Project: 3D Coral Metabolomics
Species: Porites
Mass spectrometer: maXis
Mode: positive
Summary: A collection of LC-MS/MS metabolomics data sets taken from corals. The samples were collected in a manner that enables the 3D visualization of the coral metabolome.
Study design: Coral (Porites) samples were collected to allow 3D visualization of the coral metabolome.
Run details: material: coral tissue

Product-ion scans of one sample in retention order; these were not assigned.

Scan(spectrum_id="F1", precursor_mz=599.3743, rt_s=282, productMz=[104.095, 133.053, 133.094, 135.071, 139.000, 145.053, 148.078, 157.032, 168.090, 174.046, 184.065, 193.121, 195.136, 219.096, 221.105, 249.101, 279.153, 287.093, 293.163, 297.160, 303.051, 308.135, 309.164, 311.180, 324.206, 325.125, 328.076, 333.158, 336.993, 338.095, 345.169, 348.107, 349.165, 360.141, 425.244, 454.169], i=[14, 15, 14, 15, 14, 13, 18, 17, 13, 13, 22, 15, 14, 13, 14, 14, 30, 16, 13, 35, 17, 14, 30, 100, 13, 18, 14, 15, 20, 13, 16, 13, 17, 13, 14, 13])

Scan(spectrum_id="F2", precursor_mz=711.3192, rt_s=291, productMz=[95.033, 95.075, 145.084, 171.103, 205.066, 228.178, 238.149, 239.172, 247.166, 258.193, 292.129, 298.104, 346.200, 349.231, 350.249, 357.165, 361.195, 363.219, 366.233, 381.222, 387.107, 387.183, 391.209, 391.260, 397.193, 399.211, 399.267, 401.189, 407.236, 421.216, 421.350, 427.173, 435.293, 549.263, 653.067, 711.319], i=[6, 6, 6, 6, 6, 6, 6, 6, 7, 6, 6, 6, 7, 8, 8, 7, 9, 8, 6, 6, 6, 6, 10, 6, 8, 11, 7, 9, 7, 9, 6, 7, 6, 13, 6, 100])

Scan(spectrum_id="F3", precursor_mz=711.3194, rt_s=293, productMz=[85.053, 92.957, 120.078, 145.048, 157.090, 159.107, 160.114, 175.104, 183.113, 210.124, 227.137, 239.176, 257.184, 279.166, 317.172, 322.097, 327.166, 331.243, 335.216, 338.107, 349.228, 350.236, 361.724, 363.086, 365.228, 373.249, 375.201, 379.202, 393.209, 394.218, 400.217, 407.231, 447.160, 517.334, 551.283, 711.317], i=[14, 17, 14, 14, 15, 21, 16, 23, 14, 15, 14, 25, 31, 14, 20, 15, 14, 15, 18, 14, 24, 19, 16, 14, 33, 15, 17, 19, 20, 25, 14, 14, 14, 14, 19, 100])

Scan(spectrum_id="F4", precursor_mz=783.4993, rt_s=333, productMz=[140.957, 255.159, 281.135, 290.039, 330.171, 351.250, 373.199, 375.218, 375.251, 379.212, 385.214, 389.238, 390.238, 391.243, 392.245, 397.280, 405.226, 409.222, 413.226, 413.285, 414.236, 415.243, 416.245, 417.225, 417.257, 418.218, 418.258, 419.207, 419.245, 426.243, 431.278, 432.312, 437.190, 444.247, 445.254, 472.240], i=[8, 8, 16, 8, 7, 10, 11, 15, 11, 8, 11, 10, 11, 47, 9, 7, 11, 9, 22, 8, 16, 100, 34, 15, 17, 8, 13, 14, 22, 7, 10, 8, 30, 9, 25, 8])

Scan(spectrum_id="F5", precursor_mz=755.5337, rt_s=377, productMz=[141.087, 215.133, 257.060, 273.189, 293.234, 337.117, 347.218, 352.211, 371.215, 372.220, 373.193, 385.241, 387.209, 387.251, 389.228, 389.264, 390.204, 390.237, 390.269, 391.242, 391.292, 397.229, 399.208, 399.234, 401.221, 407.275, 421.284, 427.241, 429.227, 429.260, 431.276, 432.275, 458.260, 521.239, 539.800, 693.187], i=[12, 12, 10, 9, 10, 10, 12, 12, 29, 11, 11, 13, 13, 10, 42, 100, 12, 11, 45, 24, 14, 13, 11, 10, 17, 10, 10, 13, 13, 16, 24, 10, 10, 10, 11, 10])

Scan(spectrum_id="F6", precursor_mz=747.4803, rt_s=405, productMz=[219.091, 373.233, 374.234, 375.248, 397.233, 398.235, 399.241, 413.262, 429.237], i=[3, 47, 14, 5, 100, 26, 13, 4, 3])

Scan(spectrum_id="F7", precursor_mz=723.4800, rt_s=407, productMz=[184.067, 267.118, 308.798, 319.222, 335.257, 337.101, 343.225, 347.221, 357.201, 369.206, 373.233, 374.235, 375.244, 376.261, 377.235, 383.160, 385.236, 397.232, 398.240, 399.248, 413.266, 414.260, 427.238, 429.258, 447.233], i=[7, 3, 3, 5, 4, 6, 4, 4, 4, 4, 100, 31, 12, 4, 7, 5, 3, 15, 7, 5, 8, 3, 4, 4, 4])

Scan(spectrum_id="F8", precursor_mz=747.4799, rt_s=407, productMz=[373.233, 374.237, 375.247, 377.229, 393.153, 396.222, 397.180, 397.233, 398.235, 399.207, 399.244, 413.261], i=[54, 14, 6, 5, 3, 3, 4, 100, 32, 4, 8, 5])

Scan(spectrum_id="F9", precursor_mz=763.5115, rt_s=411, productMz=[173.085, 184.061, 193.063, 227.170, 229.121, 245.105, 293.715, 303.674, 305.815, 319.227, 371.145, 371.315, 373.233, 373.310, 374.237, 374.273, 375.247, 375.762, 390.270, 395.236, 397.228, 398.234, 413.266, 414.267, 415.281, 416.279, 417.249, 417.295, 436.241, 443.276, 464.235, 467.282, 467.311, 469.324], i=[3, 3, 3, 3, 3, 3, 4, 3, 3, 4, 5, 3, 69, 3, 22, 8, 10, 3, 5, 4, 3, 3, 100, 33, 18, 7, 6, 36, 4, 3, 4, 5, 6, 5])

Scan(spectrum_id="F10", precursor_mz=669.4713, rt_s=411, productMz=[319.222, 369.193, 371.217, 373.233, 374.236, 375.246, 376.247, 377.228], i=[20, 4, 7, 100, 36, 12, 4, 3])

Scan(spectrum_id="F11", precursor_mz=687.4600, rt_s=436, productMz=[329.206, 330.210, 381.238, 382.242, 383.243], i=[61, 17, 100, 22, 5])

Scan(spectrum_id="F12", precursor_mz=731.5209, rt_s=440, productMz=[92.119, 123.066, 133.079, 163.145, 173.093, 186.076, 197.070, 205.913, 207.095, 271.124, 285.129, 288.090, 302.989, 322.062, 357.163, 357.237, 358.238, 359.243, 369.898, 373.370, 379.260, 389.242, 395.183, 395.254, 396.267, 397.269, 397.351, 398.269, 399.210, 399.242, 399.305, 400.311, 401.265, 402.270, 415.291, 549.407], i=[5, 5, 5, 5, 4, 4, 4, 4, 4, 4, 4, 5, 5, 5, 5, 80, 15, 8, 4, 5, 14, 4, 4, 19, 7, 97, 6, 37, 5, 10, 99, 36, 100, 12, 4, 4])
